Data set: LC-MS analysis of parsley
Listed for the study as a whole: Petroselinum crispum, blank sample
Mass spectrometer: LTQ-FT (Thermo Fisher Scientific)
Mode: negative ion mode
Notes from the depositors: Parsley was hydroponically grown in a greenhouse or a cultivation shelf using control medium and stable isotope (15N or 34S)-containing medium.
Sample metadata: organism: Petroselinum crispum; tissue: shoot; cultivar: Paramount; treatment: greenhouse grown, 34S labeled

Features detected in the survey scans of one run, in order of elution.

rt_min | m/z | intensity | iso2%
12.06 | 526.1921 | 2.6e4 | -
12.06 | 581.5772 | 2.6e4 | -
12.06 | 649.9957 | 2.3e4 | -
12.09 | 195.0512 | 6.0e4 | -
12.09 | 403.1487 | 4.3e4 | -
12.09 | 225.0612 | 3.8e4 | -
12.09 | 386.1305 | 3.5e4 | -
12.09 | 535.1515 | 2.7e4 | -
12.09 | 331.0552 | 2.7e4 | -
12.09 | 396.1989 | 2.0e4 | -
12.09 | 613.8901 | 1.9e4 | -
12.09 | 480.4386 | 1.7e4 | -
12.12 | 146.0457 | 6.1e4 | -
12.12 | 237.0618 | 4.7e4 | -
12.12 | 417.1250 | 3.9e4 | -
12.12 | 355.0882 | 3.1e4 | -
12.12 | 277.0333 | 2.3e4 | -
12.12 | 601.1386 | 1.9e4 | -
12.16 | 650.2142 | 6.7e4 | -
12.16 | 225.0614 | 6.1e4 | -
12.16 | 215.0331 | 4.8e4 | 40
12.16 | 215.0324 | 3.8e4 | 50
12.16 | 395.0962 | 2.5e4 | -
12.16 | 146.0462 | 1.7e4 | -
12.20 | 405.1250 | 2.5e4 | -
12.23 | 328.1249 | 7.2e4 | -
12.23 | 225.0619 | 6.2e4 | -
12.26 | 650.0176 | 1.8e4 | -
12.29 | 217.0487 | 7.4e4 | 32
12.29 | 217.0480 | 6.1e4 | 39
12.32 | 399.1273 | 3.7e4 | 42
12.32 | 377.1298 | 1.8e4 | -
12.43 | 409.1563 | 4.4e4 | -
12.43 | 237.0616 | 4.4e4 | -
12.43 | 528.1333 | 2.4e4 | -
12.46 | 490.1776 | 9.6e4 | -
12.46 | 537.1670 | 3.5e4 | -
12.46 | 207.0505 | 2.0e4 | -
12.46 | 872.2638 | 1.9e4 | -
12.49 | 181.0721 | 8.8e4 | -
12.49 | 441.1014 | 4.9e4 | -
12.49 | 489.1938 | 3.7e4 | -
12.49 | 239.0773 | 3.3e4 | -
12.49 | 785.2318 | 2.1e4 | -
12.49 | 1032.2999 | 2.1e4 | -
12.53 | 419.1407 | 7.3e4 | -
12.53 | 379.1013 | 6.8e4 | -
12.53 | 519.1793 | 5.5e4 | -
12.53 | 687.2559 | 5.3e4 | -
12.53 | 723.2324 | 3.8e4 | -
12.53 | 649.9810 | 3.1e4 | -
12.53 | 685.2405 | 3.0e4 | -
12.53 | 526.1894 | 2.8e4 | -
12.53 | 583.2091 | 2.6e4 | -
12.53 | 381.0984 | 2.4e4 | -
12.53 | 613.8676 | 2.2e4 | -
12.53 | 994.3458 | 2.1e4 | -
12.53 | 569.1933 | 1.9e4 | -
12.53 | 863.3106 | 1.8e4 | -
12.56 | 847.2928 | 9.9e4 | 15
12.56 | 731.2456 | 9.5e4 | -
12.56 | 347.1197 | 7.5e4 | -
12.56 | 649.2307 | 7.3e4 | -
12.56 | 699.2193 | 5.1e4 | 18
12.56 | 207.0508 | 3.9e4 | -
12.56 | 743.2459 | 3.3e4 | -
12.56 | 526.1801 | 3.2e4 | -
12.56 | 613.8767 | 3.0e4 | -
12.56 | 1137.2965 | 2.5e4 | -
12.56 | 480.4260 | 2.5e4 | -
12.56 | 526.1740 | 2.2e4 | -
12.56 | 977.2593 | 1.8e4 | -
12.56 | 179.0564 | 1.8e4 | -
12.60 | 601.1386 | 1.1e5 | 7
12.60 | 883.2693 | 8.8e4 | 29
12.60 | 207.0514 | 4.5e4 | -
12.60 | 945.2699 | 4.1e4 | -
12.60 | 345.1040 | 4.0e4 | -
12.60 | 341.1092 | 3.8e4 | -
12.60 | 845.2775 | 3.6e4 | -
12.60 | 581.5721 | 3.5e4 | -
12.60 | 697.2038 | 3.5e4 | -
12.60 | 1085.3629 | 2.9e4 | -
12.60 | 859.2562 | 2.9e4 | -
12.60 | 729.2297 | 2.7e4 | -
12.60 | 633.1282 | 2.7e4 | -
12.60 | 727.2145 | 1.9e4 | -
12.60 | 721.2164 | 1.9e4 | -
12.60 | 417.1252 | 1.8e4 | -
12.60 | 706.2405 | 1.8e4 | -
12.63 | 1183.3855 | 8.0e4 | 18
12.63 | 1245.4003 | 7.4e4 | 24
12.63 | 1023.3476 | 5.3e4 | 23
12.63 | 881.2538 | 4.0e4 | -
12.63 | 637.1947 | 3.4e4 | -
12.63 | 650.0038 | 3.0e4 | -
12.63 | 581.5823 | 2.9e4 | -
12.63 | 943.2544 | 2.8e4 | -
12.63 | 1154.3824 | 2.5e4 | -
12.63 | 613.8976 | 2.4e4 | -
